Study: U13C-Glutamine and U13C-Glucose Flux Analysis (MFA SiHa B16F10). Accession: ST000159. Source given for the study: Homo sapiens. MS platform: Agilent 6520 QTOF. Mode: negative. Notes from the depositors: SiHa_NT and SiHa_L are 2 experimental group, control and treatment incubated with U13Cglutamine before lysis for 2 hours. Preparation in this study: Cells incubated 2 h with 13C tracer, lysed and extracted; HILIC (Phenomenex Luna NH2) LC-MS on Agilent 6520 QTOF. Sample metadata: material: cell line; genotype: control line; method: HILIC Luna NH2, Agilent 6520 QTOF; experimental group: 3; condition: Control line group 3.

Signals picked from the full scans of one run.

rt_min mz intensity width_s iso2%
7.70 180.065 1.9e5 57 -
7.71 190.053 4.3e3 49 -
7.75 883.584 3.4e3 51 -
7.76 786.527 1.0e4 35 -
7.85 760.512 2.5e4 32 14
7.85 787.531 5.4e3 32 -
7.91 124.006 2.6e5 44 -
7.91 271.002 1.5e4 47 -
7.91 271.097 5.4e3 58 -
7.91 521.032 3.9e3 33 -
7.95 249.021 1.4e4 38 -
7.96 125.008 9.8e3 44 -
7.96 166.016 6.9e3 33 -
7.96 286.976 6.5e3 47 -
7.96 812.543 6.0e3 49 -
7.98 178.049 1.9e4 44 -
7.98 126.003 1.3e4 44 -
7.98 499.049 8.5e3 30 -
8.16 265.045 3.6e3 21 -
8.40 574.494 1.3e4 45 46
8.45 774.528 1.0e4 63 -
8.46 800.543 5.6e3 61 -
8.55 700.526 1.2e4 69 -
8.60 701.530 5.5e3 66 -
8.66 775.531 5.3e3 65 -
8.68 389.122 3.7e3 101 -
8.76 726.542 6.9e3 84 -
8.76 750.542 4.4e3 72 28
8.80 776.553 3.9e3 74 -
8.88 118.049 6.6e4 78 -
8.90 325.029 5.4e3 94 -
8.90 794.549 4.3e3 95 -
8.90 727.545 3.6e3 78 -
8.91 74.024 9.5e3 70 -
8.91 249.035 8.8e3 105 -
8.93 441.131 1.0e4 106 51
8.96 247.039 2.1e4 100 -
9.10 223.048 5.5e3 57 -
9.13 345.088 5.3e3 97 -
9.16 274.049 4.6e3 92 -
